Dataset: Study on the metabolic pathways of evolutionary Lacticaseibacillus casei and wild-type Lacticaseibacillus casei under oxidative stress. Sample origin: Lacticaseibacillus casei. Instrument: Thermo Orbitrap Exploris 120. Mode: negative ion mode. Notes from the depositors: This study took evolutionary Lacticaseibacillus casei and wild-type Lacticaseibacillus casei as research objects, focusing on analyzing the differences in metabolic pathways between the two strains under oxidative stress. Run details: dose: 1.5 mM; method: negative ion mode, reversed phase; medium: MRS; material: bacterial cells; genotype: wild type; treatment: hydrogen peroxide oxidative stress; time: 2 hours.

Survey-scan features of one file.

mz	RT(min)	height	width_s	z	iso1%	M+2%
357.104	0.64	1.0e6	3	-	-	-
168.991	0.64	7.6e5	4	-	-	-
539.139	0.64	2.8e6	4	1	30	-
219.034	0.64	2.7e6	3	-	-	-
233.078	0.64	2.7e6	3	-	-	-
605.957	0.64	2.5e6	2	-	-	-
797.093	0.64	2.2e6	2	-	-	-
171.006	0.64	2.2e6	3	-	-	-
327.094	0.64	1.6e6	3	-	-	-
184.986	0.64	1.6e6	4	-	-	-
627.938	0.64	1.0e6	3	-	-	-
486.125	0.64	9.9e5	3	-	-	-
213.008	0.64	8.0e5	3	-	-	-
331.055	0.64	2.1e6	3	-	-	-
294.928	0.64	1.9e6	3	-	-	-
292.044	0.64	1.9e6	2	-	-	-
517.998	0.64	1.7e6	3	-	-	-
361.099	0.64	1.6e6	2	-	-	-
346.045	0.64	1.4e6	5	-	-	-
925.245	0.64	1.4e6	3	-	-	-
504.053	0.64	1.3e6	3	-	-	-
250.973	0.64	1.2e6	3	-	-	-
754.187	0.64	1.2e6	2	-	-	-
326.091	0.64	1.1e6	3	-	-	-
217.048	0.64	1.1e6	4	-	-	-
331.088	0.64	1.0e6	2	-	-	-
290.028	0.64	8.1e5	2	-	-	-
725.916	0.64	8.0e5	2	-	-	-
304.044	0.65	2.9e6	3	-	-	-
185.022	0.65	2.7e6	3	-	-	-
285.019	0.65	2.1e6	1	1	32	-
291.013	0.65	1.8e6	3	-	-	-
387.072	0.65	1.7e6	4	-	-	-
375.115	0.65	1.5e6	4	-	-	-
358.066	0.65	1.4e6	3	-	-	-
549.168	0.65	1.1e6	4	-	-	-
454.976	0.65	9.7e5	1	-	-	-
320.039	0.65	8.7e5	3	-	-	-
256.013	0.65	6.9e5	3	-	-	-
301.044	0.65	3.4e6	2	-	-	-
398.099	0.65	2.0e6	2	-	-	-
181.060	0.65	1.5e6	3	-	-	-
243.039	0.65	1.5e6	3	-	-	-
701.192	0.65	1.2e6	4	-	-	-
541.137	0.65	1.2e6	3	-	-	-
182.997	0.65	1.2e6	2	-	-	-
413.074	0.65	1.1e6	2	-	-	-
300.040	0.66	3.2e6	3	-	-	-
367.105	0.66	3.0e6	3	-	-	-
213.017	0.66	2.8e6	3	-	-	-
484.098	0.66	2.4e6	2	-	-	-
215.044	0.66	2.2e6	4	-	-	-
488.878	0.66	2.2e6	3	-	-	-
733.017	0.66	2.0e6	1	-	-	-
506.046	0.66	1.9e6	1	-	-	-
242.044	0.66	1.6e6	2	-	-	-
360.097	0.66	1.4e6	2	-	-	-
432.103	0.66	1.4e6	2	-	-	-
673.161	0.66	1.4e6	3	-	-	-
96.975	0.66	1.2e6	4	-	-	-
231.028	0.66	1.2e6	3	-	-	-
275.044	0.66	1.2e6	1	-	-	-
499.988	0.66	1.1e6	1	-	-	-
463.097	0.66	1.0e6	3	-	-	-
192.052	0.66	9.9e5	3	-	-	-
268.983	0.66	8.9e5	3	-	-	-
646.151	0.66	7.2e5	1	-	-	-
196.933	0.66	6.6e5	2	-	-	-
301.014	0.66	6.2e5	1	-	-	-
138.971	0.66	3.5e6	2	-	-	-
368.088	0.66	3.1e6	2	-	-	-
754.999	0.66	3.1e6	1	-	-	-
226.003	0.66	3.0e6	3	-	-	-
233.007	0.66	2.9e6	2	-	-	-
154.975	0.66	2.9e6	4	-	-	-
290.100	0.66	2.8e6	3	-	-	-
309.064	0.66	2.8e6	2	-	-	-
397.079	0.66	2.6e6	3	-	-	-
338.078	0.66	2.3e6	2	-	-	-
388.077	0.66	2.2e6	1	-	-	-
142.975	0.66	2.0e6	5	-	-	-
323.079	0.66	1.9e6	3	-	-	-
672.995	0.66	1.9e6	2	-	-	-
507.157	0.66	1.9e6	2	-	-	-
328.035	0.66	1.5e6	3	-	-	-
405.092	0.66	1.4e6	4	-	-	-
565.012	0.66	1.2e6	1	-	-	-
265.014	0.66	1.0e6	2	-	-	-
140.986	0.66	8.6e5	2	-	-	-
315.094	0.66	8.6e5	3	-	-	-
168.981	0.66	7.8e5	2	-	-	-
247.059	0.66	7.3e5	3	-	-	-
440.062	0.66	7.1e5	2	-	-	-
292.072	0.66	6.7e5	2	-	-	-
114.028	0.66	5.9e5	6	-	-	-
776.980	0.66	5.2e5	1	-	-	-
131.035	0.67	3.3e6	13	-	-	-
163.025	0.67	3.2e6	5	-	-	-
381.085	0.67	2.8e6	2	-	-	-
367.069	0.67	2.5e6	2	-	-	-
270.029	0.67	2.4e6	2	-	-	-
341.109	0.67	2.3e6	3	-	-	-
159.965	0.67	2.1e6	2	-	-	-
122.976	0.67	1.5e6	2	-	-	-
646.791	0.67	1.3e6	1	-	-	-
80.975	0.67	1.2e6	3	-	-	-
770.972	0.67	1.1e6	2	-	-	-
92.928	0.67	1.0e6	2	-	-	-
191.056	0.67	9.4e5	4	-	-	-
253.014	0.67	9.2e5	2	-	-	-
196.976	0.67	7.9e5	2	-	-	-
395.063	0.67	7.1e5	2	-	-	-
254.982	0.67	6.1e5	2	-	-	-
125.024	0.67	5.6e5	3	-	-	-
118.999	0.67	3.0e6	2	-	-	-
247.094	0.67	1.9e6	3	-	-	-
575.019	0.67	1.4e6	2	-	-	-
497.045	0.67	1.4e6	2	-	-	-
351.073	0.67	1.3e6	3	-	-	-
257.812	0.67	1.3e6	2	-	-	-
321.063	0.67	1.1e6	2	-	-	-
352.862	0.67	1.1e6	2	-	-	-
247.041	0.67	1.1e6	2	-	-	-
283.024	0.67	9.7e5	2	-	-	-
444.820	0.67	8.8e5	2	-	-	-
317.111	0.67	7.0e5	3	-	-	-
336.062	0.67	6.4e5	1	-	-	-
330.071	0.67	5.9e5	2	-	-	-
199.805	0.68	2.6e6	2	-	-	-
337.058	0.68	2.0e6	3	-	-	-
197.022	0.68	1.1e6	3	-	-	-
170.902	0.68	8.3e5	2	-	-	-
334.992	0.68	8.0e5	2	-	-	-
224.024	0.68	7.5e5	2	-	-	-
359.050	0.68	6.5e5	2	-	-	-
262.057	0.68	6.3e5	4	-	-	-
405.128	0.68	4.1e5	4	-	-	-
154.928	0.68	3.5e6	2	-	-	-
354.108	0.68	2.9e6	1	-	-	-
413.110	0.68	2.8e6	1	-	-	-
247.023	0.68	2.1e6	2	-	-	-
314.896	0.68	1.9e6	2	-	-	-
261.073	0.68	1.6e6	4	-	-	-
275.089	0.68	1.5e6	2	-	-	-
363.072	0.68	1.3e6	2	-	-	-
156.925	0.68	1.1e6	3	-	-	-
94.925	0.68	1.0e6	2	-	-	-
470.059	0.68	9.9e5	1	-	-	-
344.087	0.68	9.4e5	2	-	-	-
160.842	0.68	8.9e5	1	-	-	-
511.085	0.68	8.5e5	1	-	-	-
276.120	0.68	7.3e5	2	-	-	-
269.045	0.68	7.2e5	2	-	-	-
256.060	0.68	6.8e5	3	-	-	-
141.019	0.68	6.2e5	4	-	-	-
348.105	0.68	5.7e5	2	-	-	-
212.033	0.68	4.8e5	2	-	-	-
174.077	0.69	2.7e6	1	-	-	-
202.996	0.69	2.6e6	2	-	-	-
256.131	0.69	2.5e6	1	-	-	-
315.131	0.69	2.4e6	2	-	-	-
265.094	0.69	2.3e6	1	-	-	-
293.069	0.69	1.4e6	1	-	-	-
72.993	0.69	1.3e6	2	-	-	-
264.073	0.69	1.2e6	2	-	-	-
371.098	0.69	1.1e6	1	-	-	-
272.054	0.69	8.4e5	2	-	-	-
215.104	0.69	6.9e5	3	-	-	-
415.125	0.69	6.9e5	1	-	-	-
397.114	0.69	6.1e5	3	-	-	-
263.058	0.69	5.1e5	1	-	-	-
285.083	0.69	1.8e6	2	-	-	-
306.050	0.69	1.7e6	1	-	-	-
471.114	0.69	1.6e6	1	-	-	-
372.071	0.69	1.5e6	1	-	-	-
189.004	0.69	1.4e6	3	-	-	-
318.095	0.69	1.2e6	2	-	-	-
201.100	0.69	9.5e5	1	-	-	-
350.051	0.69	9.5e5	1	-	-	-
334.126	0.69	9.2e5	4	-	-	-
159.041	0.69	8.1e5	1	-	-	-
312.061	0.69	8.0e5	1	-	-	-
88.004	0.69	7.8e5	10	-	-	-
404.105	0.69	7.7e5	4	-	-	-
359.120	0.69	7.5e5	3	-	-	-
179.066	0.69	6.1e5	3	-	-	-
402.092	0.69	5.6e5	1	-	-	-
329.110	0.69	5.5e5	3	-	-	-
239.035	0.69	5.4e5	3	-	-	-
662.102	0.69	5.3e5	1	-	-	-
201.052	0.70	2.1e6	2	-	-	-
273.121	0.70	2.0e6	2	-	-	-
252.073	0.70	2.0e6	2	-	-	-
373.137	0.70	1.9e6	2	-	-	-
209.067	0.70	1.4e6	4	-	-	-
314.076	0.70	1.3e6	1	-	-	-
316.115	0.70	1.3e6	2	-	-	-
436.158	0.70	1.0e6	2	-	-	-
526.120	0.70	8.3e5	2	-	-	-
299.029	0.70	7.9e5	2	-	-	-
267.146	0.70	7.5e5	2	-	-	-
459.115	0.70	7.0e5	1	-	-	-
326.040	0.70	6.8e5	1	-	-	-
230.115	0.70	6.4e5	2	-	-	-
358.056	0.70	5.5e5	9	-	-	-
620.217	0.70	4.7e5	2	-	-	-
336.051	0.70	4.7e5	2	-	-	-
244.167	0.70	4.5e5	1	-	-	-
214.084	0.70	4.5e5	2	-	-	-
184.073	0.70	4.3e5	2	-	-	-
331.126	0.70	2.1e6	2	-	-	-
280.104	0.70	1.8e6	2	-	-	-
317.147	0.70	1.8e6	3	-	-	-
246.110	0.70	1.8e6	3	-	-	-
304.115	0.70	1.5e6	3	-	-	-
228.063	0.70	1.5e6	2	-	-	-
332.110	0.70	1.5e6	2	-	-	-
362.121	0.70	1.3e6	2	-	-	-
558.145	0.70	9.2e5	2	-	-	-
303.131	0.70	7.5e5	2	-	-	-
448.169	0.70	7.0e5	1	-	-	-
469.136	0.70	6.9e5	1	-	-	-
542.148	0.70	6.2e5	2	-	-	-
391.148	0.70	6.1e5	2	-	-	-
337.126	0.70	6.1e5	2	-	-	-
618.147	0.70	5.5e5	2	-	-	-
183.007	0.70	5.5e5	2	-	-	-
382.115	0.70	5.4e5	1	-	-	-
313.152	0.70	5.0e5	2	-	-	-
408.162	0.70	4.7e5	1	-	-	-
476.164	0.70	4.5e5	2	-	-	-
477.184	0.70	4.4e5	1	-	-	-
343.091	0.70	4.1e5	2	-	-	-
171.041	0.71	3.4e6	2	-	-	-
418.158	0.71	3.3e6	2	1	21	-
361.137	0.71	2.8e6	2	-	-	-
460.169	0.71	2.6e6	2	1	17	-
389.132	0.71	2.2e6	2	1	16	-
243.099	0.71	2.0e6	2	-	-	-
284.137	0.71	2.0e6	2	-	-	-
314.102	0.71	1.8e6	2	-	-	-
558.217	0.71	1.5e6	2	-	-	-
371.157	0.71	1.4e6	2	-	-	-
430.158	0.71	1.4e6	2	-	-	-
173.093	0.71	1.3e6	2	-	-	-
345.142	0.71	1.3e6	2	-	-	-
359.157	0.71	1.3e6	2	-	-	-
365.121	0.71	1.2e6	6	-	-	-
339.096	0.71	1.2e6	1	-	-	-
307.115	0.71	1.1e6	4	-	-	-
282.083	0.71	1.1e6	3	-	-	-
318.131	0.71	1.1e6	2	-	-	-
287.136	0.71	1.0e6	2	-	-	-
542.258	0.71	9.7e5	2	-	-	-
402.163	0.71	9.6e5	2	-	-	-
446.153	0.71	9.1e5	2	-	-	-
433.158	0.71	8.9e5	1	-	-	-
203.104	0.71	8.9e5	2	-	-	-
374.168	0.71	8.6e5	2	-	-	-
332.147	0.71	8.5e5	2	-	-	-
381.115	0.71	8.2e5	2	-	-	-
290.136	0.71	8.1e5	2	-	-	-
378.152	0.71	7.9e5	1	-	-	-
351.106	0.71	7.9e5	3	-	-	-
432.174	0.71	7.8e5	2	-	-	-
491.163	0.71	7.7e5	2	-	-	-
375.152	0.71	7.4e5	2	-	-	-
470.188	0.71	7.3e5	2	-	-	-
269.018	0.71	7.1e5	2	-	-	-
413.180	0.71	7.1e5	1	-	-	-
393.152	0.71	7.0e5	1	-	-	-
349.126	0.71	6.9e5	2	-	-	-
702.308	0.71	6.6e5	1	-	-	-
588.227	0.71	6.0e5	2	-	-	-
403.147	0.71	5.8e5	3	-	-	-
340.056	0.71	5.7e5	3	-	-	-
343.126	0.71	5.7e5	2	-	-	-
356.158	0.71	5.6e5	2	-	-	-
298.070	0.71	5.6e5	1	-	-	-
258.110	0.71	5.4e5	2	-	-	-
245.078	0.71	4.9e5	3	-	-	-
365.157	0.71	4.7e5	2	-	-	-
347.040	0.71	4.7e5	2	-	-	-
416.179	0.71	4.7e5	1	-	-	-
530.223	0.71	4.7e5	1	-	-	-
331.199	0.71	4.6e5	1	-	-	-
501.196	0.71	4.5e5	1	-	-	-
614.244	0.71	4.5e5	1	-	-	-
315.204	0.71	4.5e5	2	-	-	-
406.220	0.71	4.3e5	1	-	-	-
296.099	0.71	4.2e5	4	-	-	-
373.209	0.71	4.1e5	1	-	-	-
656.191	0.71	4.0e5	2	-	-	-
217.083	0.71	3.4e6	2	-	-	-
305.018	0.71	2.9e6	2	-	-	-
245.115	0.71	2.8e6	2	-	-	-
262.093	0.71	2.8e6	2	-	-	-
102.020	0.71	2.4e6	3	-	-	-
173.057	0.71	2.2e6	2	-	-	-
444.174	0.71	2.1e6	2	-	-	-
260.125	0.71	2.1e6	2	-	-	-
386.168	0.71	1.9e6	2	-	-	-
134.047	0.71	1.9e6	2	-	-	-
144.030	0.71	1.9e6	2	-	-	-
428.179	0.71	1.9e6	2	1	23	-
520.172	0.71	1.8e6	2	1	21	-
188.093	0.71	1.8e6	2	-	-	-
171.078	0.71	1.6e6	2	-	-	-
341.147	0.71	1.6e6	2	-	-	-
341.120	0.71	1.5e6	2	-	-	-
147.030	0.71	1.5e6	3	-	-	-
255.072	0.71	1.4e6	4	-	-	-
190.036	0.71	1.4e6	2	-	-	-
197.013	0.71	1.4e6	3	-	-	-
299.136	0.71	1.4e6	2	-	-	-
288.120	0.71	1.4e6	2	-	-	-
443.190	0.71	1.2e6	2	-	-	-
513.125	0.71	1.2e6	2	-	-	-
687.259	0.71	1.2e6	2	-	-	-
329.147	0.71	1.1e6	2	-	-	-
272.089	0.71	1.1e6	2	-	-	-
99.009	0.71	1.1e6	8	-	-	-
187.109	0.71	1.0e6	2	-	-	-
474.184	0.71	9.9e5	2	-	-	-
519.206	0.71	9.7e5	2	-	-	-
229.083	0.71	9.6e5	3	-	-	-
556.238	0.71	9.6e5	1	-	-	-
351.141	0.71	9.6e5	2	-	-	-
185.093	0.71	9.4e5	2	-	-	-
217.120	0.71	9.4e5	2	-	-	-
517.191	0.71	9.2e5	2	-	-	-
242.115	0.71	9.2e5	2	-	-	-
192.034	0.71	9.0e5	1	-	-	-
301.152	0.71	9.0e5	2	-	-	-
499.216	0.71	8.8e5	2	-	-	-
299.100	0.71	8.4e5	3	-	-	-
484.217	0.71	8.3e5	1	-	-	-
313.045	0.71	8.3e5	2	-	-	-
244.130	0.71	7.6e5	2	-	-	-
412.183	0.71	7.2e5	2	-	-	-
325.089	0.71	7.2e5	1	-	-	-
324.094	0.71	6.9e5	2	-	-	-
251.078	0.71	6.8e5	2	-	-	-
370.173	0.71	6.8e5	2	-	-	-
229.047	0.71	6.7e5	2	-	-	-
618.239	0.71	6.6e5	1	-	-	-
600.227	0.71	6.6e5	2	-	-	-
490.180	0.71	6.5e5	2	-	-	-
316.098	0.71	6.3e5	2	-	-	-
489.196	0.71	6.1e5	2	-	-	-
150.042	0.71	5.8e5	1	-	-	-
352.082	0.71	5.3e5	2	-	-	-
204.051	0.71	5.2e5	3	-	-	-
357.141	0.71	5.1e5	1	-	-	-
452.154	0.71	5.0e5	1	-	-	-
226.084	0.71	4.9e5	2	-	-	-
445.206	0.71	4.8e5	2	-	-	-
629.254	0.71	4.8e5	2	-	-	-
531.206	0.71	4.8e5	3	-	-	-
167.021	0.71	4.7e5	2	-	-	-
422.142	0.71	4.7e5	3	-	-	-
328.081	0.71	4.1e5	2	-	-	-
256.094	0.71	2.5e6	2	1	14	-
116.072	0.71	1.7e6	3	-	-	-
115.004	0.71	1.6e6	3	-	-	-
233.105	0.71	1.1e6	2	-	-	-
515.211	0.71	1.0e6	2	-	-	-
458.188	0.71	8.8e5	3	-	-	-
187.073	0.71	8.1e5	2	-	-	-
268.142	0.71	7.4e5	1	-	-	-
575.233	0.71	6.7e5	2	-	-	-
670.205	0.71	6.0e5	2	-	-	-
112.999	0.71	5.8e5	4	-	-	-
395.131	0.71	5.5e5	2	-	-	-
126.020	0.71	5.4e5	2	-	-	-
232.047	0.71	5.4e5	4	-	-	-
330.061	0.71	5.1e5	2	-	-	-
526.152	0.71	4.9e5	2	-	-	-
292.105	0.71	4.4e5	4	-	-	-
540.243	0.71	4.3e5	2	-	-	-
540.172	0.71	4.2e5	3	-	-	-
160.062	0.72	1.7e6	3	-	-	-
160.025	0.72	1.5e6	3	-	-	-
227.066	0.72	8.5e5	10	-	-	-
163.061	0.72	7.5e5	2	-	-	-
343.162	0.72	4.3e5	2	-	-	-
242.052	0.73	2.4e6	5	-	-	-
290.089	0.73	2.3e6	3	-	-	-
102.957	0.73	7.7e5	6	-	-	-
488.200	0.73	6.9e5	3	-	-	-
128.960	0.73	6.5e5	4	-	-	-
73.030	0.73	4.3e5	17	-	-	-
164.957	0.73	2.4e6	4	-	-	-
116.035	0.73	1.0e6	4	-	-	-
173.105	0.73	1.0e6	3	-	-	-
386.131	0.73	9.3e5	5	-	-	-
180.931	0.73	8.5e5	3	-	-	-
266.005	0.73	7.6e5	3	-	-	-
376.090	0.73	6.9e5	2	-	-	-
131.046	0.73	6.3e5	6	-	-	-
